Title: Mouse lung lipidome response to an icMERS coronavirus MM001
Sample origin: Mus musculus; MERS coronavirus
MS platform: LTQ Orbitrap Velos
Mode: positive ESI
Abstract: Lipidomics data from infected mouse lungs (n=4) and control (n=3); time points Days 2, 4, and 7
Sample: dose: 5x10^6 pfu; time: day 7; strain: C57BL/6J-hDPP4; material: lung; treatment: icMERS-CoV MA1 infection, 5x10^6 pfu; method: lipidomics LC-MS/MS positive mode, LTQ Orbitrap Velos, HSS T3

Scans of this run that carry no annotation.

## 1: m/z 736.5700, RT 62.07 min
262.2512:18 186.0775:104 185.0769:236 184.0732:999 124.9999:19

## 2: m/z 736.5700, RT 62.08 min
727.3204:11 719.6722:18 718.7820:30 717.9003:11 707.8062:17 691.7324:18 676.8955:11 612.7482:101 498.5934:11 497.5476:12 480.6634:11 186.2137:142 185.0766:300 184.0795:999

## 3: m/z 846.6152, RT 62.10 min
818.5340:24 803.5602:40 787.5595:80 705.5789:415 683.5957:96 663.5698:60 641.5875:28 639.3705:24 637.3669:52 633.6342:43 632.6337:146 630.6160:23 614.6217:18 613.6086:27 612.6065:64 531.3422:17 530.8424:34 522.8280:37 522.3336:36 521.8311:71 521.3303:44 520.8304:28 492.2953:21 491.2945:15 397.3671:46 371.9761:18 369.9796:27 262.2523:22 186.0778:53 185.0770:77 184.0732:999 164.0082:171 146.9817:62 124.9997:19 120.9661:101 104.1071:84

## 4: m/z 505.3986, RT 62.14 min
497.2880:61 488.5732:94 487.6566:999 474.2638:19 458.5150:25 455.7941:73 452.2946:18 447.4013:112 433.7529:23 431.4987:46 428.4068:23 427.4319:48 419.1159:24 417.3383:36 403.3866:20 400.3969:32 393.6543:44 387.8309:18 381.7869:19 374.3878:21 363.4195:41 351.4327:35 343.3418:18 307.1362:30 282.1706:18 265.2409:26 199.2433:20 187.1745:20 151.1894:66 125.8717:26

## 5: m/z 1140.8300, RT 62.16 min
1123.9807:158 1123.1240:999 1108.8831:121 1095.2112:48 1082.0056:55 1080.9816:67 1043.0659:64 981.8560:74 978.9663:92 856.8215:142 817.0234:50 812.7517:49 653.9176:49 652.9198:72 622.0052:66 558.5138:215 556.5259:88 554.5618:62 552.4261:53 542.6463:81 540.6388:115 538.2556:87 534.5768:87 533.4818:66 532.5330:49 531.7022:56 530.3853:58 519.4897:55 518.3788:57 517.3521:59 514.7061:71 508.5303:52 503.3864:75 490.5348:120 489.4118:65 442.3483:57

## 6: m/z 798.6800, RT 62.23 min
790.1008:13 781.4946:66 780.7552:746 777.0653:13 755.7198:65 754.9407:16 752.9430:11 740.7783:29 739.7419:680 738.7272:104 674.7260:30 658.3967:32 657.6693:999 656.6824:57 655.6985:36 652.5535:11 636.7057:37 629.7098:30 618.7650:145 615.6648:39 613.8756:22 592.7358:10 558.5143:23 502.4728:11 185.0909:31 184.0730:609

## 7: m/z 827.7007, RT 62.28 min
811.7123:15 810.8594:262 810.1805:19 798.7252:25 785.7935:40 769.7234:96 768.8933:15 687.7853:355 686.7910:45 685.8046:28 645.7721:18 186.0718:11 185.0717:160 184.1197:999

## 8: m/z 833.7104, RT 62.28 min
825.3507:38 824.5651:129 816.9867:25 815.8503:133 804.7960:80 804.0767:160 795.0492:17 790.8475:25 774.7489:355 773.7888:41 742.1514:13 692.8761:17 691.8463:14 671.8700:50 670.7843:16 669.8087:14 650.6852:29 648.7417:46 647.8104:11 632.8495:31 631.8170:23 630.7687:18 607.6742:18 606.7783:19 604.7911:13 532.1541:17 531.1812:29 518.7086:27 517.8403:24 473.5137:10 447.5267:28 446.5152:22 420.4438:11 356.2564:11 185.1693:26 184.1057:999

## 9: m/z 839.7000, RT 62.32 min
831.2650:25 830.4532:59 821.7854:200 810.2876:30 792.7865:22 781.8567:12 780.7328:999 779.7837:245 778.8079:19 762.7041:12 698.7710:52 677.8917:19 656.6742:83 655.8126:18 654.6438:109 653.7737:14 531.2010:12 530.1383:11 469.6612:14 185.0672:33 184.0708:758

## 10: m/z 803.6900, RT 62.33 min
786.6046:14 785.8618:298 784.9503:10 760.6902:49 744.8711:18 662.8466:33 660.8240:12 186.1181:91 185.1115:274 184.0778:999

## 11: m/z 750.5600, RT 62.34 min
750.5502:11 626.5839:110 390.2772:15 387.2894:44 364.2648:12 361.2736:37 292.3012:11 266.2844:17 186.0773:92 185.0768:239 184.0732:999 146.9821:30 133.1012:12 124.9994:23 119.0851:15 109.1007:11 107.0861:12 95.0854:22 93.0702:12

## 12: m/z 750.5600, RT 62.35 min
741.5205:17 732.6835:355 721.0400:17 707.7902:19 692.8523:11 691.8130:15 690.7250:18 663.6715:35 652.6532:46 627.7015:11 626.7463:395 609.7471:137 604.7869:14 466.4814:14 451.4745:13 427.7002:12 426.4931:23 392.4372:17 391.2638:17 390.3737:999 389.4033:19 387.4180:251 385.4439:13 366.3647:49 365.4141:87 364.3455:572 361.3995:229 266.2241:17 186.1174:46 185.1052:97 184.1093:383

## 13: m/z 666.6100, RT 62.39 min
648.6293:999 630.6191:150 612.6093:15 408.3845:23 366.3732:21 349.3469:50 331.3363:11 318.3006:195 311.2942:13 300.2900:382 282.2796:355 265.2530:75 264.2690:220 252.2689:20 109.1014:14 97.1014:16 95.0858:17

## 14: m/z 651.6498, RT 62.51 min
642.5144:11 634.7670:323 633.8040:413 632.7881:134 616.9133:12 615.7539:19 606.8046:12 605.7599:11 595.4861:25 594.4312:64 593.7568:999 592.1952:11 433.4453:16 369.4348:12 367.4230:33 343.2525:15 282.3271:38 265.2728:28 219.2309:10 199.1349:12 157.1638:14

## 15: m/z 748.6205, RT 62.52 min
731.6694:14 730.6329:132 650.6365:37 607.6807:131 606.8451:12 510.4875:11 388.3411:24 385.3434:163 364.3440:495 266.3267:12 185.1169:36 184.1089:999

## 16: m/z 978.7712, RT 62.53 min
970.5875:108 962.0094:566 961.2723:538 960.5551:701 944.0071:620 925.9462:184 920.9896:107 920.0461:185 918.8478:113 893.8529:160 880.6627:96 865.8138:102 796.7936:92 697.6022:175 663.6707:395 661.8411:79 654.8086:133 652.9276:68 645.6194:393 635.6084:395 627.6661:360 617.6979:236 609.7904:582 608.7883:999 603.7814:72 601.7339:148 600.8282:76 599.7000:359 594.5771:199 583.6850:75 575.7404:456 573.7399:81 521.5629:107 402.4058:71 375.4440:177 352.3636:89

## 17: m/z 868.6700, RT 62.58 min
851.7988:10 850.8511:39 849.9574:11 810.7656:15 809.7200:28 808.7806:14 781.8472:35 770.8540:22 683.7081:400 661.7274:38 604.6476:17 504.4348:17 207.9601:21 186.1084:30 185.0631:74 184.0569:999

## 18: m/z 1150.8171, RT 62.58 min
1133.0632:999 1115.1306:97 1107.1063:138 1102.0031:134 1091.8813:89 1090.8939:82 1076.5496:103 1057.0698:68 1039.1331:156 866.6799:165 849.0095:163 800.0356:80 790.8864:112 765.7466:92 664.9160:183 646.5288:163 643.6722:94 629.7731:84 628.1887:118 616.7525:91 586.6647:116 568.5342:68 548.6299:242 546.3605:72 542.5630:274 540.6251:82 539.5428:72 528.6171:115 524.5345:213 523.5331:189 517.5012:214 512.4343:203 500.3495:140 496.5317:132 416.3500:73 380.3391:77

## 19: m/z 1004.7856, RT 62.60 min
987.9569:223 987.0402:999 969.8022:254 961.3217:61 946.9038:109 945.3286:104 944.5184:132 927.0409:62 911.0884:65 906.8639:86 886.9877:94 863.7524:130 800.7345:90 786.7164:72 748.8263:89 738.1594:59 723.5969:704 709.5388:59 695.5488:139 653.6498:177 641.5790:81 628.7753:65 627.6196:74 625.7485:278 624.6559:164 600.5648:97 599.5848:149 583.7902:68 577.8442:70 430.3327:90 428.3132:64 404.4123:78 403.3330:71 402.3305:506 396.4458:95 341.2285:80

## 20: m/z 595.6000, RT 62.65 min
577.6039:62 576.6058:79 340.3504:23 339.3440:33 338.3373:30 329.3439:479 328.3406:809 327.3373:375 312.3173:581 311.3133:999 310.3318:332 310.3082:471 309.3267:229 300.3097:20 295.2997:24 283.2829:24 282.2794:23 267.2690:25

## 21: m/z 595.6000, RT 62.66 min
577.7100:231 576.7866:86 329.3680:161 328.3830:282 327.3733:131 312.3495:85 311.3786:615 310.3781:999 295.3466:13 282.3453:28

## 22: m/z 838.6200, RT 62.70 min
830.3621:17 829.7441:33 820.9330:17 809.4336:17 791.7412:17 780.4093:45 779.7289:999 778.7980:619 697.7498:83 655.7229:89 654.7600:24 653.6486:60 184.0442:224

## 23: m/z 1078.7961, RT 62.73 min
1062.1273:143 1060.9750:943 1047.1288:93 1041.9894:73 1035.0817:72 1019.0997:155 1018.2258:105 1013.4125:81 981.1390:108 963.8345:81 910.6724:70 876.8535:87 838.5524:127 750.0809:74 739.8070:79 699.6046:120 660.7546:94 655.6230:90 627.6906:999 614.7859:106 607.7390:74 597.8352:123 596.8954:134 596.0157:147 502.4383:70 496.3854:108 482.8218:124 473.3887:96 472.4975:189 471.4479:165 452.4133:355 451.4069:256 450.3133:84 446.4600:91 445.4426:178 443.3559:148

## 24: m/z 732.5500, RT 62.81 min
715.7202:18 714.7321:280 713.7571:70 700.6816:12 633.6221:11 591.6418:141 496.5100:11 420.3732:408 394.3488:20 393.3134:82 392.3289:603 369.3875:156 368.3777:16 367.3901:12 366.3619:10 365.3099:41 364.2806:557 341.3385:121 340.3330:16 339.3817:13 313.2646:56 266.2866:14 185.1133:21 184.0408:999

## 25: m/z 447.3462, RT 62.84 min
307.2850:307 289.9962:18 289.1638:999 167.1723:11 149.0747:55 142.0685:22 141.1404:639 140.1122:15 85.1091:193

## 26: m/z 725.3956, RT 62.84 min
716.9707:18 708.5311:184 707.7640:265 706.7096:160 682.6086:16 681.5686:18 669.7017:52 666.6195:72 665.6766:15 627.6618:158 626.6961:40 608.8790:95 606.7283:18 605.7309:28 601.7433:50 600.8575:59 594.7450:114 425.4673:17 365.3168:377 364.3035:999 362.3831:112 361.3387:215 351.4243:478 343.4010:11 340.1776:98 333.4125:114 287.2766:17 269.2661:16

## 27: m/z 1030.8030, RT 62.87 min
1013.8857:44 1013.0248:999 995.9132:11 972.1844:13 971.3571:22 935.7307:13 846.6652:14 790.6801:90 789.5397:26 762.7227:11 749.7191:16 725.7383:12 723.6807:28 651.7393:31 650.7056:31 627.6218:13 448.3897:75 447.2486:110 437.2087:17 430.3160:30 429.3743:53 428.3532:20 426.3959:22 404.3945:26 403.4031:31 402.4372:17

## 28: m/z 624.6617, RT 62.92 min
607.7096:86 606.8641:999 606.0124:54 588.8356:88

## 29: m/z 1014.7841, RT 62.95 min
998.0358:95 997.0720:999 985.3195:72 983.0536:103 971.8666:107 969.0151:74 956.8229:81 955.8455:97 954.9082:416 886.1389:85 813.8678:70 796.8129:118 733.6971:705 732.8958:332 731.6979:82 705.7579:249 655.6907:180 654.7109:140 648.5376:83 643.9427:79 635.7559:137 630.7446:74 627.7228:219 625.7325:71 607.4499:154 599.6402:117 588.7914:70 577.8210:89 573.6664:86 432.3450:151 431.4091:198 406.3095:184 404.3640:173 403.3565:276 401.3846:124 310.3665:214

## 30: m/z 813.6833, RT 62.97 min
796.7841:227 673.7870:40 629.7468:20 185.0009:128 184.0453:999

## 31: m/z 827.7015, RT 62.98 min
818.4896:27 809.8735:252 808.9526:10 798.8777:20 798.0850:26 768.8348:40 767.8431:11 686.8104:638 685.9015:32 665.8300:24 642.7648:11 185.0473:73 184.1291:999

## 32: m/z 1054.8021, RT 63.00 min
1037.9924:59 1037.0812:335 1036.2316:44 1020.1000:23 1007.3037:26 997.2428:24 995.4539:40 994.5654:32 943.0571:32 901.3636:24 814.7983:49 773.7371:109 772.6895:39 770.7512:31 747.6152:27 675.6528:31 665.7023:24 649.6865:53 635.7554:21 630.7006:25 603.7477:92 477.5312:25 451.3017:27 448.3242:999 447.4607:56 445.5374:78 444.3965:34 443.4194:46 432.4240:82 431.4805:102 430.3474:24 428.3611:22 420.3231:30 417.2407:22 403.4468:44 350.3591:93

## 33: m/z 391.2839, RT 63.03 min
373.4434:48 317.3506:26 279.1830:999 261.0675:205 205.2502:11 167.0243:220 150.0460:13 149.0596:967 113.1222:364

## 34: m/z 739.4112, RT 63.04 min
722.4851:425 721.7499:188 720.5210:34 683.7189:11 681.7751:11 680.7493:16 679.7284:12 641.8075:18 640.7372:18 630.6520:11 622.7252:35 619.8696:14 618.8257:18 608.7960:198 606.6241:33 605.7468:13 558.7250:14 440.5123:18 438.4706:19 437.5144:21 399.2410:47 398.3707:14 379.3659:16 378.4283:20 365.3959:999 362.3230:17 347.4088:252 340.0496:152 291.3411:10 264.2625:15 263.2914:12 251.2861:19 184.1188:10

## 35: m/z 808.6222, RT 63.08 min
790.7903:191 749.6799:50 667.7079:32 421.3655:18 420.4283:999 417.4597:70 392.3869:146 389.3994:326 184.1161:29

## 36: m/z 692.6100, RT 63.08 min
676.6187:20 675.7300:999 675.1168:152 657.7145:187 656.9633:12 577.6453:26 391.3577:49 390.3661:59 389.4016:32 343.3682:57 342.3743:103 341.3625:60 317.3649:13 316.3432:21 315.2686:14

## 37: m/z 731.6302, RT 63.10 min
714.8562:76 713.8401:526 712.8239:86 695.8507:24 677.7396:17 675.7183:36 673.6989:28 672.7273:15 671.6769:50 670.8531:28 668.7837:21 655.7789:12 634.6229:19 633.6483:66 614.8375:31 613.8834:19 611.7275:18 601.6158:15 590.7577:122 589.8309:44 531.6362:14 520.5587:14 503.7969:14 503.1431:13 491.4122:13 463.5271:12 433.7737:21 393.3769:432 392.3807:694 368.4268:65 367.4083:123 365.3055:349 364.3464:365 339.3924:131 184.8898:33 184.0737:999

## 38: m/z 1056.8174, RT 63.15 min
1038.9203:999 1024.9253:24 1011.0931:27 997.1329:65 996.0417:27 816.7454:49 790.7466:60 789.6587:35 788.6533:40 775.8013:28 772.9055:25 770.8256:22 653.6675:24 651.7404:76 650.6185:59 649.6918:33 611.6572:33 605.7498:63 474.4508:30 473.4308:37 465.3827:28 450.2662:27 449.3594:54 448.3560:122 447.4151:122 446.4138:26 444.4843:30 433.4148:31 432.3975:27 431.3961:71 430.3429:39 429.3414:69 424.4966:24 406.3256:49 402.3183:32 355.1575:25

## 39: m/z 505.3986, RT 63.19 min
496.9064:93 489.5205:73 488.7047:999 461.3121:66 459.7091:79 449.4059:84 447.4125:151 445.7058:121 417.0651:131 413.3240:53 409.3724:65 408.4840:115 407.4822:106 373.4524:56 361.4162:157 343.2391:91 337.2575:74 309.3107:66 283.1359:403 282.0750:154 281.2039:325 267.3013:116 253.2632:175 225.2135:66 221.1767:58 211.1211:65 209.1679:63 201.1830:77 185.2211:77 183.0866:71 181.2137:86 151.1334:65 141.0915:77 137.1296:135 123.1389:55 111.1397:85

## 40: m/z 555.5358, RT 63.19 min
546.6122:30 538.6140:247 537.6498:691 519.5609:29 499.4720:43 313.3549:94 243.2493:44 219.2004:55 202.1525:106 201.1263:999 174.1300:35 173.0990:250 145.1416:69
